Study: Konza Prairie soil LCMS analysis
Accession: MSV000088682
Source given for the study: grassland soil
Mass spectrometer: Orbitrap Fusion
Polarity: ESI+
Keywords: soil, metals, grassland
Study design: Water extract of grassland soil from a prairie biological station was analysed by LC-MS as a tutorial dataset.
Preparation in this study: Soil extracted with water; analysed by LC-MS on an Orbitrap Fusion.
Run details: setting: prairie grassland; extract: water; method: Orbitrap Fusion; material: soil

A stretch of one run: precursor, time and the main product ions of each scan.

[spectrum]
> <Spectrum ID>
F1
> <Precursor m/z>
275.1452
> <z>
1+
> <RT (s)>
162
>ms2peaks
71.9557: 42
130.0855: 10
140.0012: 16
157.9106: 48
159.0232: 12
175.1330: 18
176.0274: 48
177.0589: 6
178.1357: 5
181.1246: 4
185.0316: 6
192.1311: 5
193.0981: 10
193.9938: 19
196.2009: 5
201.0494: 8
211.0784: 11
212.1122: 17
213.1485: 6
214.1050: 7
221.1505: 6
226.9984: 14
229.0456: 100
239.0563: 43
240.0320: 11
246.9840: 10
256.9657: 95
257.8364: 7

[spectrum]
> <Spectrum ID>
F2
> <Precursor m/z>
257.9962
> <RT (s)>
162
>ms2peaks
85.0329: 27
94.9477: 38
104.9298: 23
121.0047: 30
123.1313: 34
137.1111: 23
139.0156: 23
145.9131: 29
158.9877: 42
159.8371: 24
161.0558: 35
172.0444: 39
173.8196: 25
176.1516: 28
176.9534: 100
183.7925: 53
187.0218: 45
194.1118: 36
200.9085: 28
207.8960: 60
212.0037: 24
216.9456: 22
222.0333: 29
223.2130: 35
226.0778: 34
230.9360: 29
240.0146: 36
241.1233: 35

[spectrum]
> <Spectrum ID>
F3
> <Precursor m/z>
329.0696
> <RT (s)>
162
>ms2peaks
176.8831: 51
202.0480: 44
203.8698: 36
205.0625: 69
206.8106: 50
208.9713: 50
214.0024: 100
226.9683: 50
227.9535: 45
228.9448: 43
229.9292: 95
230.9935: 46
238.1243: 42
240.2375: 49
248.7905: 52
251.9270: 69
257.8169: 39
261.7721: 54
270.0085: 46
270.8867: 45
275.1994: 53
276.1279: 54
282.8578: 37
284.1921: 53
289.7255: 50
291.2329: 94
299.9112: 43
311.0304: 54

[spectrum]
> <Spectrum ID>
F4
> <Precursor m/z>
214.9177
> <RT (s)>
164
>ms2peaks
54.9574: 29
56.9293: 25
58.0198: 15
68.9374: 18
71.9752: 16
74.1016: 73
80.8894: 22
82.9998: 26
84.9048: 56
87.9592: 21
95.0076: 25
100.1078: 19
102.8541: 19
105.0713: 31
109.0880: 39
121.0114: 32
127.0024: 26
132.8676: 46
136.9901: 23
158.8219: 100
169.0005: 62
171.0159: 24
172.8878: 30
177.0166: 15
183.0268: 32
186.9208: 35
198.0615: 47
200.9455: 28

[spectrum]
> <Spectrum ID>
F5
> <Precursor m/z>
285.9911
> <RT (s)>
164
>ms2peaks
135.0356: 21
163.1854: 28
167.7991: 22
169.0031: 42
185.1046: 24
186.9985: 100
188.0161: 30
189.0266: 50
192.0974: 28
193.0301: 49
194.0244: 35
195.2053: 17
196.0693: 21
199.1385: 18
200.8745: 34
201.9496: 19
204.7628: 67
214.2057: 21
215.1527: 32
224.1148: 16
226.7428: 20
240.9913: 26
241.9283: 33
246.9606: 15
251.0432: 46
254.0085: 15
267.9532: 25
271.9002: 19

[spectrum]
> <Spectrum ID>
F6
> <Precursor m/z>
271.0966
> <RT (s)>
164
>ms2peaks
85.0195: 30
109.0907: 50
147.0043: 29
153.8501: 51
155.0682: 41
158.9496: 45
162.8324: 65
168.0200: 51
172.0160: 97
172.9520: 43
174.1085: 46
188.9392: 28
190.1175: 100
191.0005: 92
191.8729: 78
194.0635: 31
201.1962: 50
206.0308: 33
208.1668: 33
208.8798: 51
211.1162: 67
211.8878: 28
212.7751: 44
220.8907: 86
226.9384: 30
234.9180: 46
238.7930: 26
253.1169: 29

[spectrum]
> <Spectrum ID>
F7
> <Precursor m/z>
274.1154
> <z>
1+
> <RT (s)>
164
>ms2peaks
72.0220: 33
127.8805: 41
144.0641: 36
156.1411: 28
156.9678: 68
160.9666: 55
165.1593: 83
165.9689: 73
184.0405: 30
184.8895: 45
191.8868: 100
192.9976: 76
194.1435: 28
196.0428: 38
198.1389: 40
201.1575: 28
202.0925: 62
206.8742: 31
212.1766: 42
214.0270: 55
215.0686: 59
220.9936: 49
228.0512: 43
230.0388: 44
231.2739: 38
242.0348: 61
255.8219: 63
259.9148: 91

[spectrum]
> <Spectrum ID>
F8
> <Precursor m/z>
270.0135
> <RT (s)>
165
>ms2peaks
117.0803: 13
134.9939: 20
164.9663: 24
183.1376: 18
184.2047: 26
187.9840: 26
189.0151: 27
193.1201: 63
193.9333: 14
194.8596: 29
199.0046: 17
201.0662: 39
202.0755: 24
205.0646: 13
207.1500: 54
209.8020: 27
210.9594: 16
215.0649: 22
216.1390: 30
217.0963: 34
218.1763: 24
220.1990: 15
227.0829: 13
227.9928: 25
230.9914: 17
233.8929: 66
237.7288: 26
251.9210: 100

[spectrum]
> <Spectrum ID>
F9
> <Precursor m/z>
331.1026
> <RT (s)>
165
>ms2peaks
71.8800: 68
118.0961: 42
130.8535: 47
148.8625: 31
164.9637: 68
173.0634: 40
174.0035: 57
185.1245: 26
199.9275: 27
206.9850: 28
214.1728: 84
225.9919: 73
242.0090: 93
242.7539: 49
243.7380: 70
250.0600: 28
251.0948: 40
255.2878: 27
259.9632: 55
268.0999: 26
270.1704: 33
272.9278: 37
284.1504: 100
285.0680: 28
286.1066: 29
301.8373: 28
312.9328: 62
329.0838: 30

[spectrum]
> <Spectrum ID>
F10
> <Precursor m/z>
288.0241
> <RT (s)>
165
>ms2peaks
127.9149: 14
143.9798: 7
144.9691: 53
145.8333: 8
170.9291: 12
172.1937: 8
184.8697: 8
185.8393: 9
189.0228: 100
191.0458: 11
192.1128: 20
193.0468: 16
200.8825: 7
205.8792: 8
206.8458: 46
214.7715: 9
215.8127: 10
216.8103: 10
218.2767: 8
225.9318: 13
230.2690: 8
239.9073: 7
242.0314: 8
242.9822: 14
244.0058: 9
255.9262: 10
269.9449: 21
274.0062: 14

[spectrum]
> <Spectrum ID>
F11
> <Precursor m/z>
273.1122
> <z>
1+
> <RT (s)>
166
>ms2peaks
72.0067: 26
118.0040: 4
125.9742: 7
128.0486: 15
143.9762: 6
145.8436: 13
156.0562: 31
164.8579: 31
173.0338: 5
173.9525: 54
175.0660: 4
176.1572: 4
191.8933: 100
192.9354: 7
198.7649: 5
205.2020: 4
206.0648: 6
209.1361: 6
210.0057: 11
211.1803: 7
213.2189: 5
214.1872: 5
226.0757: 5
227.1049: 8
230.0300: 5
237.1475: 6
244.9592: 5
255.0384: 19

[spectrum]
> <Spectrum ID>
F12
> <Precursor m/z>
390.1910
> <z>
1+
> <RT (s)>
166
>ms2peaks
156.0498: 2
173.9258: 10
190.8859: 2
191.9096: 45
209.9198: 6
245.0157: 2
255.1023: 3
256.0295: 3
273.0555: 100
290.9662: 80

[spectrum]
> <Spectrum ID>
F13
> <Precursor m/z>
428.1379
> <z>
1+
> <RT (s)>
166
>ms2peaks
232.9865: 14
271.1414: 14
277.9529: 18
279.0822: 13
280.1938: 12
287.2000: 13
290.3209: 13
292.1033: 18
302.8309: 11
304.0784: 17
307.7625: 14
311.1710: 29
313.1344: 16
319.9051: 23
320.8966: 27
325.8111: 13
329.0164: 100
333.3124: 14
339.3104: 13
340.1311: 12
346.9221: 45
352.3113: 17
368.8811: 13
370.2896: 26
384.2492: 20
385.0719: 14
399.1506: 31
410.0675: 13

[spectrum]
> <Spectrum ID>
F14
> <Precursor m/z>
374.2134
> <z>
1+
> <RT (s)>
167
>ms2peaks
175.1474: 2
175.9715: 4
229.0998: 11
239.0488: 9
239.9632: 3
257.0569: 64
257.9680: 3
274.9662: 100
275.9550: 3
284.2554: 5
284.9838: 3

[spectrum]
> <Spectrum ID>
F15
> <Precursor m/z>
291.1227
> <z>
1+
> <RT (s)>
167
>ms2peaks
125.9759: 4
128.0229: 6
143.8903: 4
145.9983: 4
155.9907: 14
156.8707: 3
173.9411: 28
174.9885: 6
192.0317: 100
193.1896: 4
194.1419: 4
209.9108: 12
210.9916: 3
244.9762: 4
254.9556: 3
256.0482: 2
273.0073: 31

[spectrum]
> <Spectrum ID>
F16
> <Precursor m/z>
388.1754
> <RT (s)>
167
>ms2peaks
72.0355: 4
110.9686: 9
118.0147: 5
128.8836: 22
146.9724: 11
172.0562: 5
189.8923: 8
232.0710: 3
243.1845: 4
252.9483: 4
258.0961: 3
270.9870: 100
273.0688: 7
275.7456: 6
279.2543: 4
284.0542: 5
284.9599: 11
285.7184: 3
288.9006: 99
290.2905: 9
291.2981: 5
292.0634: 15
298.2058: 3
307.2336: 6
326.0519: 6
342.0352: 3
344.0139: 8
362.1163: 3

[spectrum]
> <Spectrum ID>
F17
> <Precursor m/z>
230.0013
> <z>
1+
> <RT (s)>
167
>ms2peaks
56.9369: 22
84.8895: 53
93.0474: 19
102.0754: 58
107.0059: 27
116.9057: 27
128.8907: 24
130.0210: 22
130.9686: 68
136.8974: 49
148.9383: 48
152.9995: 40
158.1714: 28
158.8689: 100
161.1653: 18
170.7978: 19
172.1833: 32
173.1949: 22
175.9686: 24
176.9732: 53
183.8585: 37
189.1412: 35
189.9447: 28
193.7791: 24
195.1182: 47
201.9148: 47
212.0388: 26
212.8974: 41

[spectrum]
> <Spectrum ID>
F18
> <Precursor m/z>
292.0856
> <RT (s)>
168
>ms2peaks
146.0540: 9
146.9382: 7
155.8500: 9
156.9426: 10
160.9306: 17
173.9984: 26
175.0215: 19
176.8983: 10
191.9901: 87
192.9756: 94
194.0054: 10
199.9087: 8
200.9828: 8
201.9982: 11
206.9926: 7
210.9264: 20
211.9490: 13
215.9059: 10
229.9539: 38
233.9457: 21
242.0968: 67
245.8825: 10
247.9470: 28
255.9929: 11
257.0927: 8
259.8608: 100
274.0542: 65
277.8383: 20

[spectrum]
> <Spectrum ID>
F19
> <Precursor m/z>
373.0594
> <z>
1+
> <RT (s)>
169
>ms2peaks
204.8242: 38
214.0394: 22
222.1210: 25
230.0111: 31
241.8196: 53
246.0910: 25
249.0350: 24
250.0648: 21
252.8113: 25
256.0693: 25
257.9976: 30
259.8604: 48
271.7976: 21
273.9512: 54
283.1626: 24
284.0677: 42
284.9457: 21
286.9086: 19
293.6992: 22
296.9707: 18
298.7141: 25
305.2892: 18
311.0695: 34
319.9648: 29
323.1061: 22
329.0101: 100
346.8120: 37
354.9832: 27

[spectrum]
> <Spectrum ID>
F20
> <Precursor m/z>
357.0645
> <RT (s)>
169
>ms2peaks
174.8546: 68
204.8849: 52
207.0688: 39
213.8171: 55
223.0314: 49
228.0576: 28
231.2216: 27
232.1414: 27
232.9297: 100
234.7711: 39
240.2519: 33
242.1718: 33
242.9242: 26
243.9443: 44
245.1594: 31
248.9724: 34
251.1120: 33
253.2851: 30
257.9871: 77
259.7473: 45
267.8041: 33
268.8832: 53
269.8217: 39
275.2430: 59
276.0635: 97
280.0068: 26
298.6826: 67
313.0139: 33

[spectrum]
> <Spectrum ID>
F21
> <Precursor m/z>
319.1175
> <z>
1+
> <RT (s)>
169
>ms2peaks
84.8917: 14
155.9963: 10
173.8836: 30
174.9116: 9
176.9437: 5
186.8431: 7
189.0370: 6
191.9949: 100
193.2112: 6
200.2007: 6
202.0045: 52
204.8859: 11
211.0564: 6
216.8477: 5
218.8391: 6
219.8925: 18
222.2709: 6
235.1652: 5
244.9757: 7
256.0943: 6
257.0482: 8
259.0301: 5
272.9984: 41
273.7414: 7
274.9391: 6
286.9319: 6
290.9143: 34
300.9511: 5

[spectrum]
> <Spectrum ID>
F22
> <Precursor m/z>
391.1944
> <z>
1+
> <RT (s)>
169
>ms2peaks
56.9354: 6
70.9697: 6
148.9760: 100
192.0441: 16
193.0380: 7
241.9506: 13
247.9424: 5
257.8904: 7
259.8857: 9
273.0103: 23
274.0329: 35
290.9774: 22
292.0676: 28
298.9847: 4
299.9760: 7
300.9677: 5
302.0167: 3
310.9533: 8
315.0139: 5
317.9440: 6
326.9272: 4
329.0324: 67
330.1388: 4
333.0205: 13
341.0519: 4
346.9211: 31
358.9294: 14
376.9576: 6

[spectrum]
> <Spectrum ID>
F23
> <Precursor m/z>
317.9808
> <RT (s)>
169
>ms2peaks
186.8590: 85
192.0565: 24
201.0669: 20
204.1933: 22
204.8887: 100
218.9093: 21
220.9956: 15
222.1268: 21
222.9814: 20
227.9560: 13
229.2820: 26
230.0257: 37
234.1429: 14
236.2475: 16
241.9352: 82
242.9681: 28
247.9544: 28
251.9162: 14
257.9887: 15
259.2646: 14
259.8827: 44
260.7542: 15
272.0753: 23
273.8578: 25
285.9301: 67
290.0152: 17
303.3500: 16
304.0901: 30

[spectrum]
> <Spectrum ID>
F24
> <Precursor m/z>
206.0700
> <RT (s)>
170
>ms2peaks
71.9448: 10
88.9165: 7
106.0744: 5
106.9101: 13
125.1507: 5
125.9898: 28
127.9190: 84
129.0836: 5
130.1570: 4
131.9413: 5
141.8611: 5
143.9844: 34
145.9439: 61
146.9188: 7
155.9540: 37
157.8941: 4
159.8466: 18
160.9115: 5
161.9475: 6
162.8640: 4
163.8760: 4
173.1979: 4
173.8958: 42
178.0157: 7
187.9060: 6
191.1765: 6
191.9576: 100
192.9446: 4

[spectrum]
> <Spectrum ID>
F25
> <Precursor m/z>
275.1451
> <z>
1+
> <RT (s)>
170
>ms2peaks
72.0484: 41
111.9870: 9
127.8924: 9
139.8616: 17
157.9085: 51
158.9783: 9
174.9801: 16
176.0310: 43
176.9643: 7
191.9404: 12
193.2415: 21
194.0106: 15
194.8629: 7
199.1421: 10
200.8803: 10
203.9594: 7
211.1961: 22
212.0677: 17
212.8350: 12
215.2433: 14
216.1463: 8
227.0966: 9
229.0739: 94
239.0303: 49
240.0638: 10
247.0325: 20
256.1731: 7
257.0089: 100

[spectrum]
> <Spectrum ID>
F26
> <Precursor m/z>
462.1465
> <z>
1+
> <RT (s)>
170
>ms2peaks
72.9008: 11
90.9167: 12
149.0179: 17
166.9207: 14
223.0511: 5
225.0751: 8
280.7654: 3
315.8999: 4
324.9329: 7
333.3773: 2
340.9138: 48
342.0333: 3
342.8879: 5
346.0308: 2
356.0244: 2
358.8745: 100
359.9606: 5
360.7688: 2
361.8015: 2
363.0137: 2
365.2174: 2
373.9628: 5
391.9564: 2
400.0717: 4
418.0480: 2
428.9768: 5
430.0657: 7

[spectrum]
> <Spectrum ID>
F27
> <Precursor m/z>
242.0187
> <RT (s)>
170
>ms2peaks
56.9141: 4
80.8908: 4
127.9162: 6
136.9610: 7
144.0143: 8
145.9281: 5
147.1064: 7
150.0664: 4
154.0967: 5
155.9534: 13
160.9423: 8
173.9332: 18
174.8444: 5
178.0819: 5
180.7983: 10
181.8128: 13
182.8966: 6
186.1538: 10
191.9435: 100
193.8469: 8
196.0331: 15
206.0818: 7
209.0339: 5
209.9714: 11
213.8219: 4
223.9895: 7
225.0329: 4
226.2213: 4

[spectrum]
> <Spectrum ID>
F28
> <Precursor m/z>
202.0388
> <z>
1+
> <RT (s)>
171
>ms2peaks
67.0028: 5
72.0638: 10
81.0721: 5
93.0123: 6
96.9890: 7
102.9092: 71
107.0179: 12
121.0880: 34
125.0324: 8
125.9674: 38
128.0371: 95
128.9309: 5
129.9851: 7
131.8863: 5
138.9761: 10
143.9566: 67
145.9853: 91
146.9958: 6
149.0893: 14
155.9035: 45
156.8683: 12
167.0078: 9
170.1940: 8
173.1408: 8
173.9631: 65
174.9769: 29
191.9444: 100
193.9093: 5

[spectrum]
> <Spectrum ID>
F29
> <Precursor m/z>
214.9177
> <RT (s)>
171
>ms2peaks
66.9935: 31
68.8962: 17
74.0170: 49
83.0172: 26
83.9361: 24
84.8709: 100
94.9630: 37
105.0763: 33
108.9875: 29
116.9800: 20
119.1324: 15
130.9476: 19
131.8272: 20
137.0534: 16
141.0655: 25
146.9777: 18
150.9004: 17
158.9555: 90
164.9101: 25
168.0951: 14
171.0027: 16
175.0297: 16
176.9309: 36
180.2022: 17
182.9564: 22
187.0918: 26
196.9216: 52
201.1366: 22

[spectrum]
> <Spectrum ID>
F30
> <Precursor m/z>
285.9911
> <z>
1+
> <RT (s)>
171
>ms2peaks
159.0783: 62
162.8356: 25
169.1367: 36
175.0778: 24
176.9692: 24
186.9269: 100
187.8631: 54
192.1501: 38
192.8551: 22
194.8063: 34
196.9591: 26
199.2562: 33
202.1252: 33
203.8190: 44
214.0408: 26
214.8477: 53
217.1848: 68
217.9116: 34
219.9337: 22
223.0798: 90
230.8010: 36
233.0252: 22
234.9805: 22
236.1078: 24
243.0113: 21
247.9819: 34
251.2249: 26
253.7370: 60

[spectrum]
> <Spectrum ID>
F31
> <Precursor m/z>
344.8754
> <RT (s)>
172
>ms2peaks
130.8745: 100
176.8613: 11
186.8013: 14
193.1300: 11
204.9336: 18
206.9155: 55
212.9164: 13
214.8900: 27
221.0129: 32
222.1495: 28
222.9345: 11
223.7500: 11
228.0290: 18
229.8760: 18
231.9906: 26
233.0104: 49
233.9718: 12
237.1083: 29
240.2172: 29
246.7344: 13
256.0558: 12
264.8524: 15
269.2849: 16
269.9983: 15
271.7410: 12
301.1016: 35
313.2234: 12
326.9785: 23

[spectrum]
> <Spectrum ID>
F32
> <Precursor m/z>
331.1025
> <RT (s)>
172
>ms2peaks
98.9773: 15
130.8452: 100
134.9100: 14
148.9284: 49
162.8784: 11
188.9026: 10
201.8311: 10
206.8893: 12
213.8954: 18
216.8827: 9
217.9211: 11
225.0345: 25
226.1125: 30
230.2379: 10
235.1345: 8
242.1209: 33
243.2960: 12
244.0168: 16
249.7788: 9
251.7718: 10
257.7676: 12
270.9989: 10
272.8426: 15
286.1927: 8
286.9130: 8
294.9552: 9
301.1198: 10
313.0590: 17

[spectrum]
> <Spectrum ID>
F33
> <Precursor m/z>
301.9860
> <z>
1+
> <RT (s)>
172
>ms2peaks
157.0217: 38
158.9208: 32
176.8319: 39
186.7952: 48
188.8724: 61
190.0089: 23
191.9896: 25
193.0581: 24
196.1108: 19
196.9661: 27
202.9936: 100
204.1051: 29
204.8852: 50
206.1530: 25
206.9473: 35
211.7556: 21
213.8595: 18
217.9128: 18
224.9253: 20
229.8682: 36
234.8008: 27
242.9940: 24
243.9230: 22
251.7242: 21
261.9110: 19
270.0914: 43
275.8990: 27
287.8379: 74

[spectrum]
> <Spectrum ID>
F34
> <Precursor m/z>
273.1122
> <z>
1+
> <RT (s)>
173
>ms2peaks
126.0412: 10
127.9535: 13
130.8410: 28
143.9904: 15
145.8129: 19
147.0781: 8
148.8858: 9
152.1722: 8
152.9797: 9
155.9800: 14
158.8537: 17
173.1543: 7
174.0751: 47
174.9030: 12
181.8719: 6
190.9714: 11
191.9709: 100
192.8214: 6
194.1004: 10
196.8111: 7
201.9907: 7
209.0122: 10
211.8448: 6
218.8595: 8
225.0977: 6
227.0435: 14
236.8823: 23
255.0385: 15

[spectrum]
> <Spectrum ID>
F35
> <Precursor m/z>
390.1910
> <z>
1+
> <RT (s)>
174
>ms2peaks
72.0359: 3
174.0329: 10
190.8174: 7
191.9925: 37
210.0898: 6
232.9223: 3
241.9953: 5
249.9691: 3
255.1125: 4
262.7556: 4
273.0262: 100
273.9685: 3
275.7529: 3
282.7679: 4
284.9203: 6
285.9292: 5
287.0639: 3
288.8132: 6
290.9561: 90
295.7100: 3
302.0492: 3
310.7331: 3
313.9850: 3
328.1019: 6
331.8221: 3
343.9762: 3
345.9563: 5
355.0265: 4

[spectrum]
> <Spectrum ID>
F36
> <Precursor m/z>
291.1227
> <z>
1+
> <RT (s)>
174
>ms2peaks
71.8929: 2
125.9811: 3
128.0534: 5
143.9075: 4
145.9922: 6
155.9725: 12
156.9380: 2
173.9645: 23
174.9236: 7
191.0697: 9
191.9232: 100
194.1621: 3
200.8467: 3
209.1431: 3
209.9524: 12
210.8744: 2
214.0853: 2
217.0085: 3
221.1637: 2
231.0921: 3
232.9239: 2
244.8333: 6
255.1785: 3
256.0203: 4
262.7555: 4
272.9489: 36
274.0455: 4

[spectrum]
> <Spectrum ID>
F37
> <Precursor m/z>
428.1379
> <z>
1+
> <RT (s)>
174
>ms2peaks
216.9735: 22
245.8722: 13
254.2623: 25
258.7593: 13
260.8185: 29
263.9547: 12
264.8717: 22
272.7488: 18
275.9963: 19
280.0547: 19
283.8309: 36
288.8633: 12
290.0469: 33
293.2798: 12
304.0250: 48
307.8464: 72
308.8723: 17
312.1376: 12
317.2602: 16
317.9400: 13
319.9790: 18
321.9601: 24
328.9904: 15
332.1212: 16
340.8041: 26
365.9604: 21
378.6822: 22
428.1420: 100

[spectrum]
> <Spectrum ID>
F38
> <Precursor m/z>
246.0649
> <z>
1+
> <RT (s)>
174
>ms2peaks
82.9719: 16
84.9171: 100
102.1119: 53
102.9235: 30
115.0346: 21
119.0608: 10
132.8784: 17
139.9619: 17
144.0094: 37
147.1786: 11
151.1863: 22
152.8955: 12
163.0142: 18
171.8168: 14
174.0495: 11
187.0299: 42
192.1590: 24
193.1048: 19
195.9582: 13
198.1027: 14
199.1160: 17
200.1766: 31
202.8752: 11
204.9881: 84
207.0026: 11
209.9448: 23
217.9748: 11
228.1096: 14

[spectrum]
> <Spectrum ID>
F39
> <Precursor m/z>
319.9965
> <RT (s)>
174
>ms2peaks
176.9517: 23
186.7942: 27
202.9424: 23
204.9162: 27
206.8940: 13
214.0940: 9
217.2315: 8
218.9508: 12
228.8713: 8
230.0503: 11
232.0171: 45
233.0998: 9
235.0001: 10
241.8885: 9
244.0824: 9
245.9213: 14
246.9557: 14
249.9897: 40
257.9059: 100
260.7787: 8
261.8883: 17
269.9498: 23
273.9031: 13
275.8589: 75
287.2650: 12
287.8895: 60
289.3434: 11
306.0430: 13

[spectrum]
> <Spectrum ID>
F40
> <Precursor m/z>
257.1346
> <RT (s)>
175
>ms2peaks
84.9852: 35
130.9179: 80
132.9242: 46
147.1255: 32
149.1233: 43
154.8042: 28
158.9588: 99
162.8679: 53
168.8136: 32
172.1880: 26
173.1288: 44
176.8467: 100
183.0822: 26
187.2152: 46
189.9715: 29
192.9334: 28
196.7666: 38
202.0899: 45
204.8926: 26
206.9978: 71
210.9188: 40
211.9928: 26
214.9477: 37
220.8208: 47
221.7758: 37
224.9953: 53
228.9759: 26
238.9100: 34

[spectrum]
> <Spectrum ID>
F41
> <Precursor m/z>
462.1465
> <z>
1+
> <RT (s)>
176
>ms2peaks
73.0391: 10
90.9895: 15
149.0054: 17
166.9249: 11
222.9854: 6
225.0283: 9
280.7471: 3
288.7924: 2
324.9975: 12
340.9462: 43
342.9959: 5
358.9057: 100
360.0271: 6
362.0060: 2
374.0252: 2

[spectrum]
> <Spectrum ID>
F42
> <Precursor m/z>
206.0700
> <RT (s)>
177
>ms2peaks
71.9348: 11
83.9713: 4
87.9745: 11
95.0310: 4
106.9968: 10
115.9748: 5
124.0163: 5
126.0478: 30
127.9476: 97
128.9686: 9
131.8237: 7
134.9465: 5
137.8384: 4
141.8813: 4
143.9713: 34
145.9278: 85
147.0156: 6
151.8092: 5
155.0450: 10
155.9978: 47
158.8375: 7
159.9332: 10
163.8438: 12
173.9188: 45
178.1040: 6
179.8931: 5
188.0810: 12
191.9253: 100

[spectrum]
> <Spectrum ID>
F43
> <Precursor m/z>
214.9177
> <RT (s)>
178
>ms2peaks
74.0193: 17
81.0310: 20
82.9985: 37
84.8700: 85
87.9786: 16
88.9288: 29
94.9462: 32
102.8889: 26
116.0163: 15
118.9132: 17
121.1386: 53
122.8806: 25
132.9268: 42
134.9004: 25
150.8720: 35
152.0011: 28
152.8643: 44
158.8874: 89
169.1227: 27
171.0695: 16
176.9066: 100
179.1727: 17
182.9199: 36
184.8982: 20
186.9988: 32
194.9738: 13
197.0899: 51
201.0717: 14

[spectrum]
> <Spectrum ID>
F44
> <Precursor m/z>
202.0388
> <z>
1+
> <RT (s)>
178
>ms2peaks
70.0354: 17
71.9116: 20
83.0886: 10
83.8937: 10
93.0265: 16
107.0284: 36
108.8995: 15
115.0853: 13
120.8372: 71
123.0383: 14
124.9356: 15
125.9884: 44
127.9496: 87
140.1065: 11
142.0051: 19
143.9277: 34
145.8939: 100
148.0323: 11
149.0459: 51
155.9256: 54
157.0016: 18
160.0249: 12
167.0934: 23
174.0710: 48
174.8870: 22
183.9611: 13
188.9558: 11
192.0732: 92

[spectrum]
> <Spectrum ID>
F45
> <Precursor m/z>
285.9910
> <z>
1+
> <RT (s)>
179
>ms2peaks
80.8828: 38
144.0401: 34
146.8980: 41
149.0282: 35
158.8472: 51
163.0727: 40
166.8919: 42
176.9549: 73
183.8642: 39
187.0231: 55
187.8650: 80
189.0317: 42
191.0678: 53
192.0374: 71
195.9875: 43
196.9831: 54
202.1327: 61
202.9998: 61
203.9835: 53
204.8709: 100
205.7753: 70
208.7961: 79
210.8670: 74
214.9660: 84
216.8402: 77
220.0219: 34
225.9625: 46
240.2522: 59

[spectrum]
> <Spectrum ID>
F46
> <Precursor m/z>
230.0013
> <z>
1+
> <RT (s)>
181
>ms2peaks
70.9002: 19
82.9376: 24
84.9747: 33
92.9264: 22
98.8954: 20
106.9660: 35
109.1312: 20
111.0761: 23
118.9425: 22
130.9727: 29
135.1098: 31
137.0938: 42
144.0197: 81
149.0941: 46
156.1114: 25
158.9803: 30
161.0485: 30
166.9815: 25
173.2193: 19
173.9173: 50
175.9780: 17
177.0384: 41
186.0998: 29
192.0152: 100
195.1822: 36
198.0328: 46
209.9628: 23
212.0708: 37

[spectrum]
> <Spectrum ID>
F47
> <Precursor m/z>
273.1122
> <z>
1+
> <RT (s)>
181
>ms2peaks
84.9266: 34
130.8329: 73
150.8607: 32
162.9217: 28
168.8648: 27
176.8315: 19
178.8222: 68
182.9367: 25
186.8143: 16
192.9754: 23
193.9756: 29
194.8225: 59
196.9312: 68
198.9949: 25
204.9309: 19
208.7636: 42
209.8412: 19
210.8734: 34
213.0336: 46
214.8629: 75
218.8161: 21
222.9574: 93
226.9012: 42
229.1210: 17
240.7869: 100
244.9306: 45
254.9526: 26
258.7581: 30

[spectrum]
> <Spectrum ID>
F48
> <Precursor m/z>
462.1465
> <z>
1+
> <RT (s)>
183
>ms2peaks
72.9965: 10
90.9910: 12
148.9285: 24
166.1603: 3
166.9114: 8
222.9326: 7
224.9647: 11
298.9780: 3
324.9366: 9
333.6781: 2
340.9033: 40
341.9521: 3
342.9261: 2
358.8477: 100
360.0977: 4
361.9236: 3
363.8640: 2
429.1430: 4

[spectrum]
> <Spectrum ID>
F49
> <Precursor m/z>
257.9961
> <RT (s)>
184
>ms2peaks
69.0274: 16
84.9218: 23
103.8865: 34
120.8671: 30
125.0791: 18
138.9964: 17
141.9024: 24
148.9598: 19
158.9832: 22
159.9179: 21
176.1231: 22
177.0512: 29
177.8800: 66
186.0751: 20
188.0297: 42
191.9794: 31
194.9420: 64
204.0381: 27
205.1724: 37
206.1195: 100
207.8869: 21
211.8876: 19
213.9404: 28
221.9643: 98
223.0746: 33
224.0760: 17
225.9539: 22
239.9068: 17

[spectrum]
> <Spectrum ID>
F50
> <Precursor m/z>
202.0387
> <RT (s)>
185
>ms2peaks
79.0853: 33
81.0841: 27
82.9386: 33
83.8962: 21
96.9997: 59
98.9227: 18
107.0752: 54
108.9844: 27
109.9759: 15
111.0738: 19
120.9487: 73
125.1048: 65
127.9395: 60
134.9314: 15
139.0495: 46
143.9877: 25
145.9667: 85
148.9586: 100
152.1564: 29
155.9624: 93
159.9693: 21
165.9151: 16
167.0113: 45
170.0551: 44
174.0728: 20
184.0650: 15
185.2106: 16
192.0575: 46

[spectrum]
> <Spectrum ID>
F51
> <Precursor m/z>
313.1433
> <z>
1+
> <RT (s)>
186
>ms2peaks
130.8423: 61
148.9848: 100
162.8294: 5
166.9629: 2
182.0743: 9
186.8597: 3
188.8228: 7
192.9445: 3
204.8317: 4
206.9404: 9
218.8613: 3
224.8470: 4
232.8095: 5
234.7841: 2
244.9658: 2
248.8418: 3
250.7631: 3
262.7866: 3
280.8891: 4
294.9288: 4
